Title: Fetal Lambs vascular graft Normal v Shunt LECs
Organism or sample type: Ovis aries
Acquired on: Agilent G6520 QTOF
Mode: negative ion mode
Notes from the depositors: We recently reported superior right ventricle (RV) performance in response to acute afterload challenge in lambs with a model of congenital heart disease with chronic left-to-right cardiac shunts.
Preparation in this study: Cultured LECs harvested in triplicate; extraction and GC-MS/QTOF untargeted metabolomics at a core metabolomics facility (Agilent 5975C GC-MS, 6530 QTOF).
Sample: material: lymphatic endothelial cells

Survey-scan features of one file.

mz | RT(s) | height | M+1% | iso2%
763.955 | 660 | 1.7e3 | - | -
881.018 | 660 | 1.4e3 | - | -
227.201 | 660 | 1.3e3 | - | -
688.955 | 660 | 1.3e3 | - | -
207.068 | 661 | 2.9e3 | - | -
736.946 | 661 | 2.3e3 | - | -
135.030 | 661 | 2.1e3 | - | -
242.967 | 661 | 1.9e3 | - | -
676.941 | 661 | 1.5e3 | - | -
793.963 | 661 | 1.3e3 | - | -
882.919 | 661 | 1.3e3 | - | -
644.964 | 661 | 1.3e3 | - | -
856.934 | 662 | 2.7e3 | - | -
1018.904 | 662 | 1.6e3 | - | -
787.926 | 662 | 1.5e3 | - | -
744.920 | 662 | 1.4e3 | - | -
734.933 | 663 | 3.7e3 | 32 | -
157.123 | 663 | 2.3e3 | - | -
842.932 | 663 | 2.2e3 | 46 | -
942.949 | 663 | 1.9e3 | - | -
640.947 | 663 | 1.6e3 | - | -
950.920 | 663 | 1.6e3 | - | -
1072.896 | 663 | 1.5e3 | - | -
889.965 | 663 | 1.4e3 | - | -
727.946 | 663 | 1.3e3 | - | -
658.972 | 664 | 1.4e3 | - | -
524.005 | 664 | 1.4e3 | - | -
712.948 | 664 | 1.3e3 | - | -
780.940 | 664 | 1.3e3 | - | -
850.951 | 664 | 1.3e3 | - | -
910.920 | 666 | 1.6e3 | - | -
599.953 | 666 | 1.5e3 | - | -
1038.937 | 666 | 1.4e3 | - | -
773.920 | 666 | 1.3e3 | - | -
678.925 | 667 | 1.5e3 | - | -
831.933 | 667 | 1.4e3 | - | -
480.988 | 668 | 2.8e3 | - | -
1040.033 | 668 | 1.7e3 | - | -
722.945 | 668 | 1.6e3 | - | -
389.029 | 668 | 1.3e3 | - | -
818.936 | 669 | 1.7e3 | - | -
697.976 | 669 | 1.3e3 | - | -
788.935 | 670 | 3.6e3 | - | -
346.022 | 670 | 2.0e3 | - | -
739.975 | 670 | 1.5e3 | - | -
1015.978 | 670 | 1.4e3 | - | -
1058.884 | 670 | 1.3e3 | - | -
857.934 | 670 | 1.3e3 | - | -
640.938 | 671 | 1.8e3 | - | -
422.962 | 671 | 1.5e3 | - | -
622.920 | 671 | 1.3e3 | - | -
479.980 | 672 | 1.8e3 | - | -
976.904 | 672 | 1.7e3 | - | -
814.904 | 672 | 1.3e3 | - | -
881.020 | 672 | 1.3e3 | - | -
1014.882 | 672 | 1.3e3 | - | -
1044.882 | 672 | 1.3e3 | - | -
672.976 | 673 | 1.9e3 | - | -
828.915 | 673 | 1.8e3 | - | -
732.906 | 673 | 1.3e3 | - | -
760.930 | 674 | 2.2e3 | - | -
346.018 | 674 | 1.8e3 | - | -
1004.902 | 674 | 1.8e3 | - | -
173.106 | 674 | 1.5e3 | - | -
712.933 | 674 | 1.4e3 | - | -
179.012 | 674 | 1.3e3 | - | -
194.989 | 675 | 2.8e3 | - | -
681.949 | 675 | 1.6e3 | - | -
746.922 | 675 | 1.5e3 | - | -
625.938 | 675 | 1.4e3 | - | -
610.925 | 675 | 1.4e3 | - | -
411.991 | 676 | 2.6e3 | - | -
826.906 | 676 | 2.1e3 | - | -
562.985 | 676 | 1.7e3 | - | -
647.946 | 676 | 1.3e3 | - | -
464.961 | 677 | 4.3e3 | - | -
962.896 | 677 | 1.6e3 | - | -
422.953 | 677 | 1.6e3 | - | -
1040.016 | 677 | 1.4e3 | - | -
1006.904 | 677 | 1.3e3 | - | -
902.980 | 678 | 1.6e3 | - | -
970.966 | 678 | 1.6e3 | - | -
828.919 | 678 | 1.6e3 | - | -
775.929 | 678 | 1.5e3 | - | -
855.949 | 678 | 1.5e3 | - | -
693.939 | 678 | 1.4e3 | - | -
645.935 | 678 | 1.4e3 | - | -
812.899 | 679 | 1.7e3 | - | -
716.912 | 679 | 1.5e3 | - | -
702.923 | 679 | 1.3e3 | - | -
668.959 | 680 | 3.8e3 | - | -
654.947 | 680 | 2.4e3 | - | -
908.908 | 680 | 1.9e3 | - | -
924.924 | 680 | 1.7e3 | - | -
640.948 | 680 | 1.4e3 | - | -
910.903 | 680 | 1.3e3 | - | -
774.929 | 681 | 2.9e3 | - | -
840.907 | 681 | 2.4e3 | - | -
894.902 | 681 | 2.2e3 | - | -
456.021 | 681 | 1.9e3 | - | -
676.893 | 681 | 1.6e3 | - | -
218.952 | 681 | 1.5e3 | - | -
706.945 | 682 | 3.5e3 | - | -
398.985 | 682 | 2.6e3 | - | -
736.943 | 682 | 2.1e3 | - | -
780.924 | 682 | 1.3e3 | - | -
1000.869 | 682 | 1.3e3 | - | -
628.971 | 683 | 3.6e3 | - | -
420.932 | 683 | 2.4e3 | - | -
746.907 | 683 | 1.5e3 | - | -
804.928 | 683 | 1.3e3 | - | -
744.907 | 684 | 2.0e3 | - | -
976.887 | 684 | 1.6e3 | - | -
800.896 | 684 | 1.3e3 | - | -
256.917 | 684 | 1.3e3 | - | -
316.983 | 685 | 2.7e3 | - | -
826.897 | 685 | 1.8e3 | - | -
235.001 | 685 | 1.4e3 | - | -
681.946 | 685 | 1.3e3 | - | -
652.930 | 686 | 3.8e3 | 26 | -
504.958 | 686 | 3.7e3 | - | -
638.937 | 686 | 3.6e3 | - | -
245.043 | 686 | 2.6e3 | - | -
772.910 | 686 | 2.3e3 | - | -
758.902 | 686 | 2.0e3 | 60 | -
880.894 | 686 | 1.9e3 | - | -
798.905 | 686 | 1.7e3 | - | -
866.887 | 686 | 1.5e3 | - | -
664.916 | 686 | 1.3e3 | - | -
586.958 | 687 | 4.3e3 | - | -
490.945 | 687 | 1.4e3 | - | -
248.989 | 688 | 3.8e3 | - | -
720.939 | 688 | 3.5e3 | - | -
225.100 | 688 | 2.9e3 | - | -
798.897 | 688 | 1.6e3 | - | -
796.876 | 688 | 1.4e3 | - | -
1010.026 | 688 | 1.4e3 | - | -
166.994 | 688 | 1.3e3 | - | -
692.929 | 689 | 2.4e3 | - | -
594.907 | 689 | 1.5e3 | - | -
300.958 | 690 | 3.9e3 | - | -
316.985 | 690 | 2.4e3 | - | -
572.943 | 690 | 2.0e3 | - | -
397.975 | 690 | 1.9e3 | - | -
760.906 | 690 | 1.8e3 | - | -
932.849 | 690 | 1.3e3 | - | -
730.902 | 691 | 2.2e3 | - | -
678.905 | 691 | 1.9e3 | - | -
812.887 | 691 | 1.9e3 | - | -
918.858 | 691 | 1.3e3 | - | -
624.928 | 692 | 3.9e3 | - | -
570.925 | 692 | 3.3e3 | - | -
744.895 | 692 | 2.5e3 | - | -
704.918 | 692 | 2.1e3 | - | -
716.885 | 692 | 2.0e3 | - | -
340.955 | 692 | 1.9e3 | - | -
398.798 | 692 | 1.3e3 | - | -
648.890 | 693 | 2.5e3 | - | -
676.888 | 693 | 2.1e3 | - | -
594.892 | 693 | 2.1e3 | - | -
235.001 | 693 | 1.4e3 | - | -
598.953 | 694 | 4.3e3 | - | -
422.949 | 694 | 2.8e3 | - | -
528.913 | 694 | 2.4e3 | - | -
192.995 | 694 | 1.7e3 | - | -
490.934 | 694 | 1.5e3 | - | -
620.878 | 694 | 1.4e3 | 58 | -
622.909 | 695 | 3.1e3 | - | -
690.906 | 695 | 2.7e3 | - | -
662.902 | 695 | 2.3e3 | - | -
580.897 | 696 | 2.5e3 | - | -
662.892 | 696 | 2.3e3 | - | -
984.001 | 696 | 1.8e3 | - | -
634.883 | 696 | 1.6e3 | - | -
218.985 | 696 | 1.4e3 | - | -
608.897 | 697 | 3.8e3 | - | -
556.938 | 697 | 3.5e3 | - | -
218.954 | 697 | 2.4e3 | - | -
446.909 | 697 | 2.4e3 | - | -
552.880 | 697 | 1.6e3 | - | -
686.868 | 697 | 1.6e3 | - | -
390.100 | 697 | 1.5e3 | - | -
514.890 | 697 | 1.5e3 | - | -
398.792 | 697 | 1.3e3 | - | -
656.827 | 698 | 1.5e3 | - | -
728.867 | 698 | 1.4e3 | - | -
670.840 | 698 | 1.4e3 | - | -
263.018 | 699 | 3.4e3 | - | -
566.886 | 699 | 2.7e3 | - | -
364.908 | 699 | 1.5e3 | - | -
574.886 | 699 | 1.3e3 | - | -
768.849 | 699 | 1.3e3 | - | -
700.850 | 699 | 1.3e3 | - | -
498.897 | 700 | 2.6e3 | - | -
340.948 | 700 | 2.1e3 | - | -
714.866 | 700 | 1.7e3 | - | -
258.944 | 700 | 1.6e3 | - | -
618.849 | 700 | 1.5e3 | - | -
696.828 | 700 | 1.4e3 | - | -
536.846 | 700 | 1.3e3 | - | -
